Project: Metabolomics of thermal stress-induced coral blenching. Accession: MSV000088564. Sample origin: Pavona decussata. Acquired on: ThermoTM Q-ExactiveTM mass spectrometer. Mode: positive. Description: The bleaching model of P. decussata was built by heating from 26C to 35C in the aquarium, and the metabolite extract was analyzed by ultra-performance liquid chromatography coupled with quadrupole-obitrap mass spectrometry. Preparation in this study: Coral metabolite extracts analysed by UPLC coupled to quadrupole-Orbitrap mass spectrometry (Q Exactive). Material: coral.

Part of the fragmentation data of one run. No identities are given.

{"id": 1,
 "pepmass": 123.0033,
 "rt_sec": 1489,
 "mz": [58.954,78.997,79.055,80.993,81.070,97.008,99.003,108.990,111.023,113.019,117.014],
 "RelativeIntensity": [0.06,0.05,0.04,0.04,0.06,0.36,1.00,0.04,0.21,1.00,0.03]}

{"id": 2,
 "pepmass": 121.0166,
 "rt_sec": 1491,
 "mz": [53.081,55.935,56.965,58.943,60.958,75.945,84.960,87.994,88.953,88.991,93.070,97.008,102.970,104.948,106.004,106.963,107.001,111.023,111.031,121.016],
 "RelativeIntensity": [0.03,0.03,0.04,0.03,0.18,0.04,0.13,0.03,1.00,0.09,0.05,0.10,0.03,0.08,0.15,0.35,0.33,0.09,0.03,0.09]}

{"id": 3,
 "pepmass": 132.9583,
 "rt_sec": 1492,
 "mz": [56.943,68.983,72.938,77.009,86.993,90.948,91.024,101.009,104.964,105.003,106.004,108.958,109.035,118.967,119.019,120.020,122.974,123.014],
 "RelativeIntensity": [0.05,0.12,0.08,0.02,0.33,0.12,0.07,0.04,0.09,1.00,0.04,0.04,0.04,0.02,0.65,0.02,0.05,0.32]}

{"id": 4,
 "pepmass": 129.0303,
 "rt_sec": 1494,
 "mz": [55.055,69.070,72.938,83.086,88.953,99.004,100.024,105.004,113.019,113.964,115.015,116.972,118.968,123.014,127.035,129.030],
 "RelativeIntensity": [0.03,0.08,0.02,0.04,0.04,0.04,0.03,0.04,0.31,0.02,1.00,0.04,0.03,0.02,0.25,0.04]}

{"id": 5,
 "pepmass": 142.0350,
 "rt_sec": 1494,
 "mz": [55.935,56.943,72.938,84.960,86.993,90.948,100.025,102.970,105.003,108.959,113.019,113.964,118.035,119.019,123.014,127.035,128.019,131.974,136.953],
 "RelativeIntensity": [0.04,0.25,0.52,0.16,0.03,0.29,0.12,0.04,0.10,0.08,0.05,1.00,0.06,0.02,0.03,0.03,0.22,0.67,0.02]}

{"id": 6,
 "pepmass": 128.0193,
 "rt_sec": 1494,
 "mz": [51.941,55.055,56.943,57.935,59.931,69.070,72.938,81.070,83.086,84.960,86.956,86.993,90.948,97.008,99.003,100.025,105.003,109.102,113.019,113.964,114.956,115.015,116.972,117.040,117.980,118.035,123.014,128.019],
 "RelativeIntensity": [0.05,0.03,0.04,0.03,0.03,0.07,0.12,0.03,0.04,0.06,0.04,0.03,0.08,0.05,0.15,0.09,0.15,0.05,0.77,0.19,0.03,1.00,0.12,0.03,0.03,0.06,0.06,0.11]}

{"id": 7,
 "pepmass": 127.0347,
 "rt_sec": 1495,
 "mz": [51.941,56.965,57.935,67.055,71.952,72.938,81.070,84.960,85.065,85.963,90.948,97.008,99.004,100.025,102.970,105.003,109.101,111.023,113.019,113.964,116.972,117.040,120.981,123.014,127.034],
 "RelativeIntensity": [0.02,0.09,0.05,0.03,0.02,0.03,0.04,1.00,0.02,0.05,0.03,0.04,0.16,0.04,0.29,0.08,0.05,0.04,0.64,0.06,0.10,0.07,0.14,0.03,0.23]}

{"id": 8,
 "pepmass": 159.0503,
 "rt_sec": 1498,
 "mz": [51.941,56.943,56.965,67.935,72.938,83.930,84.960,85.963,88.969,90.948,102.970,105.003,108.958,113.964,117.040,119.951,120.981,128.019,128.950,130.979,131.974,132.959,135.050,141.959,145.035,145.966,146.036,148.989],
 "RelativeIntensity": [0.07,0.04,0.03,0.04,0.13,0.03,1.00,0.03,0.03,0.12,0.32,0.07,0.05,0.53,0.21,0.07,0.14,0.04,0.03,0.09,0.37,0.08,0.16,0.03,0.53,0.03,0.04,0.07]}

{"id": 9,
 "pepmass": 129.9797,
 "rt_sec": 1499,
 "mz": [55.055,56.965,57.070,57.935,59.050,69.070,73.065,83.086,84.960,88.953,99.004,102.971,106.963,113.019,114.957,115.015,115.964,116.972,117.980,118.967,120.981,124.974,127.035],
 "RelativeIntensity": [0.05,0.05,0.03,0.04,0.02,0.12,0.02,0.04,0.60,0.13,0.04,0.17,0.04,0.33,0.02,1.00,0.02,0.18,0.06,0.05,0.09,0.02,0.26]}

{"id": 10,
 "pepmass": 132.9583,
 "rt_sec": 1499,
 "mz": [56.943,68.983,72.938,77.009,86.993,90.948,91.024,101.009,104.964,105.003,106.004,108.958,109.035,119.019,120.020,122.974,123.014],
 "RelativeIntensity": [0.05,0.12,0.07,0.02,0.32,0.12,0.07,0.04,0.08,1.00,0.04,0.04,0.04,0.65,0.02,0.05,0.32]}

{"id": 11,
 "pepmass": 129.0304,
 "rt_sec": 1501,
 "mz": [55.055,59.931,69.070,83.086,88.953,99.003,100.025,105.004,113.019,113.964,115.015,116.972,117.980,118.967,127.035,129.030],
 "RelativeIntensity": [0.04,0.02,0.09,0.04,0.04,0.04,0.02,0.05,0.33,0.03,1.00,0.04,0.02,0.03,0.25,0.04]}

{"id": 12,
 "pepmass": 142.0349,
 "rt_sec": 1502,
 "mz": [55.935,56.943,72.938,84.960,86.993,90.948,100.025,102.971,105.004,108.958,113.019,113.964,118.035,119.019,123.014,127.035,128.019,131.974,136.953],
 "RelativeIntensity": [0.03,0.25,0.52,0.14,0.04,0.29,0.10,0.03,0.10,0.06,0.05,1.00,0.06,0.02,0.03,0.03,0.20,0.61,0.03]}

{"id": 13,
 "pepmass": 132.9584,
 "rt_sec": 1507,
 "mz": [56.943,68.983,72.938,77.009,86.993,90.948,91.024,101.009,104.964,105.004,106.004,108.958,109.035,119.019,120.020,122.974,123.014],
 "RelativeIntensity": [0.05,0.13,0.08,0.02,0.33,0.13,0.07,0.04,0.08,1.00,0.04,0.04,0.04,0.61,0.02,0.06,0.30]}

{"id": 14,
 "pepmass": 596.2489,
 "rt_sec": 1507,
 "mz": [143.002,144.980,161.012,162.991,182.996,201.007,219.018,240.969,242.985,246.958,264.969,282.979,283.985,295.197,300.990,301.993,313.205,331.215,357.017,369.232,370.235,375.028,387.243,467.199,535.224,577.233,578.238,596.249],
 "RelativeIntensity": [0.03,0.05,0.08,0.07,0.05,0.14,0.05,0.04,0.03,0.08,0.26,0.72,0.05,0.04,0.56,0.04,0.18,0.23,0.07,0.16,0.03,0.10,0.06,0.04,0.10,0.09,0.04,1.00]}

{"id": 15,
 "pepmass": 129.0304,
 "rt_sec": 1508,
 "mz": [55.055,69.070,83.086,88.953,99.003,100.025,105.003,113.019,113.964,115.015,116.972,117.980,118.968,127.035,129.030],
 "RelativeIntensity": [0.05,0.10,0.04,0.03,0.03,0.02,0.05,0.33,0.02,1.00,0.04,0.02,0.02,0.26,0.04]}

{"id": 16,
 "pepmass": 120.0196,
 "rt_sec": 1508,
 "mz": [60.958,68.983,72.938,77.009,84.960,86.956,86.964,86.993,87.956,87.994,88.953,88.991,90.948,91.024,91.055,92.058,93.070,97.008,102.971,104.948,104.964,105.004,106.004,106.963,107.001,109.035,111.023,120.020],
 "RelativeIntensity": [0.06,0.10,0.03,0.04,0.12,0.07,0.06,0.23,0.06,0.08,0.41,0.06,0.05,0.04,0.29,0.03,0.02,0.04,0.03,0.04,0.03,1.00,0.38,0.12,0.18,0.05,0.07,0.09]}

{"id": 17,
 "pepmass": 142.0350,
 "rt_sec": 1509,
 "mz": [55.935,56.943,72.938,74.953,84.960,86.993,90.948,100.025,102.971,105.004,108.959,113.019,113.964,118.035,119.019,123.014,127.035,128.019,131.974,136.953],
 "RelativeIntensity": [0.04,0.24,0.50,0.02,0.13,0.03,0.29,0.11,0.03,0.10,0.09,0.05,1.00,0.06,0.03,0.03,0.03,0.21,0.62,0.03]}

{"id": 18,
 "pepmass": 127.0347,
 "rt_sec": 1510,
 "mz": [56.965,57.935,67.055,71.952,72.938,81.070,84.960,85.065,85.964,86.993,90.948,97.008,99.004,100.025,102.971,105.003,109.101,111.024,113.019,113.964,116.972,117.040,118.035,120.981,123.014,127.035],
 "RelativeIntensity": [0.09,0.06,0.03,0.02,0.03,0.03,1.00,0.03,0.06,0.03,0.02,0.04,0.15,0.03,0.31,0.07,0.05,0.03,0.66,0.06,0.12,0.07,0.02,0.13,0.03,0.23]}

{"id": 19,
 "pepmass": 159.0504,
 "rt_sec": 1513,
 "mz": [51.940,55.935,56.943,56.965,57.070,67.935,72.938,84.960,85.964,90.948,102.971,105.003,108.958,113.964,117.040,119.951,120.981,130.979,131.974,132.959,135.050,141.959,143.997,145.035,146.036,146.962,148.989,149.065],
 "RelativeIntensity": [0.09,0.04,0.05,0.03,0.05,0.07,0.19,1.00,0.04,0.12,0.29,0.08,0.05,0.53,0.23,0.10,0.16,0.12,0.37,0.05,0.21,0.06,0.04,0.61,0.03,0.04,0.09,0.05]}

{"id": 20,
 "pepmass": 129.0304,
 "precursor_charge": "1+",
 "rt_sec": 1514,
 "mz": [55.055,69.070,83.086,88.953,99.004,105.003,113.019,113.964,115.015,116.972,118.967,127.035,129.030],
 "RelativeIntensity": [0.03,0.09,0.04,0.04,0.03,0.04,0.30,0.03,1.00,0.05,0.03,0.24,0.04]}

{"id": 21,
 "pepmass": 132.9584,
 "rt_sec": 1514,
 "mz": [56.943,68.983,72.938,77.009,86.993,90.948,91.024,101.008,104.964,105.003,106.004,108.958,109.035,119.019,122.974,123.014,128.019],
 "RelativeIntensity": [0.05,0.13,0.07,0.02,0.32,0.12,0.07,0.04,0.08,1.00,0.03,0.04,0.04,0.65,0.06,0.30,0.02]}

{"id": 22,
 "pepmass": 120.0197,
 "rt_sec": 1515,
 "mz": [60.958,68.983,72.938,84.960,86.956,86.964,86.993,87.956,87.994,88.953,88.991,90.948,91.055,92.058,95.019,97.008,102.971,105.004,106.004,106.963,107.001,111.024,115.036,120.020],
 "RelativeIntensity": [0.06,0.10,0.03,0.14,0.09,0.05,0.26,0.05,0.06,0.41,0.03,0.04,0.24,0.04,0.03,0.04,0.05,1.00,0.31,0.14,0.12,0.05,0.03,0.11]}

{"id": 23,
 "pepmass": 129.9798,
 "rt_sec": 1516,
 "mz": [55.055,56.965,57.070,57.935,59.050,59.931,69.070,83.086,84.960,88.953,99.004,102.970,106.963,107.001,113.019,114.957,115.015,116.018,116.972,117.980,118.968,120.981,124.974,127.035],
 "RelativeIntensity": [0.04,0.06,0.03,0.04,0.02,0.02,0.12,0.03,0.63,0.15,0.05,0.18,0.04,0.02,0.34,0.02,1.00,0.02,0.17,0.05,0.04,0.10,0.02,0.25]}

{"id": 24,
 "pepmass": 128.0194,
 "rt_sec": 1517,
 "mz": [51.941,55.055,56.943,57.935,69.070,72.938,81.070,83.086,84.960,85.963,86.956,86.964,86.993,90.948,97.008,99.004,100.025,105.004,109.101,111.023,113.019,113.964,115.015,116.972,117.980,118.035,123.014,128.019],
 "RelativeIntensity": [0.03,0.04,0.03,0.03,0.07,0.09,0.03,0.04,0.05,0.02,0.04,0.03,0.03,0.07,0.05,0.14,0.08,0.13,0.03,0.04,0.70,0.18,1.00,0.12,0.03,0.05,0.05,0.10]}

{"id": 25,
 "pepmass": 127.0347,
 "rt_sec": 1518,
 "mz": [56.965,57.935,71.952,72.937,81.070,84.960,85.065,85.963,90.948,97.008,99.004,100.025,102.971,105.004,109.101,111.024,113.019,113.964,116.972,117.040,120.981,123.014,127.035],
 "RelativeIntensity": [0.10,0.06,0.03,0.03,0.03,1.00,0.02,0.04,0.02,0.03,0.15,0.03,0.27,0.06,0.05,0.03,0.56,0.07,0.11,0.05,0.16,0.02,0.24]}

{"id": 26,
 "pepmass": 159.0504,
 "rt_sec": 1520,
 "mz": [51.940,55.935,56.943,67.936,70.958,72.938,84.960,85.963,86.993,90.948,102.971,105.004,108.958,113.964,117.040,119.951,120.981,130.979,131.974,132.959,132.995,135.050,145.035,145.967,146.036,146.962,148.990,149.066],
 "RelativeIntensity": [0.06,0.04,0.04,0.05,0.04,0.19,1.00,0.05,0.04,0.13,0.26,0.07,0.05,0.59,0.25,0.06,0.12,0.11,0.43,0.04,0.06,0.21,0.60,0.04,0.06,0.06,0.10,0.05]}

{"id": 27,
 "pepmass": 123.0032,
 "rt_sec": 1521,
 "mz": [58.954,67.055,78.997,79.055,80.993,81.070,95.049,95.085,97.008,99.004,108.960,108.990,111.024,113.019,114.023,117.014],
 "RelativeIntensity": [0.06,0.02,0.03,0.06,0.04,0.05,0.02,0.02,0.42,1.00,0.02,0.05,0.22,0.90,0.02,0.04]}

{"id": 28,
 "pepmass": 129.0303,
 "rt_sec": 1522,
 "mz": [55.055,69.070,72.938,83.086,88.953,99.003,105.003,113.019,113.964,115.015,116.972,117.980,118.968,127.035,129.030],
 "RelativeIntensity": [0.03,0.08,0.03,0.03,0.03,0.05,0.04,0.30,0.03,1.00,0.04,0.02,0.03,0.26,0.04]}

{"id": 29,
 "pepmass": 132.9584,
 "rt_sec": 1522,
 "mz": [56.943,68.983,72.938,86.993,90.948,91.024,101.009,104.964,105.004,106.004,108.958,109.035,119.019,120.020,122.974,123.014],
 "RelativeIntensity": [0.05,0.13,0.08,0.36,0.12,0.06,0.04,0.08,1.00,0.03,0.04,0.04,0.69,0.02,0.06,0.31]}

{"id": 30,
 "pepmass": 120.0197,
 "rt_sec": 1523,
 "mz": [55.935,56.943,56.965,60.958,63.977,68.983,77.009,84.960,86.956,86.964,86.993,87.956,87.994,88.953,88.991,90.948,91.024,91.055,102.970,104.948,105.004,106.004,106.964,107.001,109.035,111.024,120.020],
 "RelativeIntensity": [0.03,0.03,0.04,0.11,0.02,0.08,0.03,0.10,0.07,0.06,0.27,0.04,0.08,0.38,0.03,0.04,0.04,0.26,0.03,0.03,1.00,0.39,0.15,0.14,0.04,0.03,0.08]}
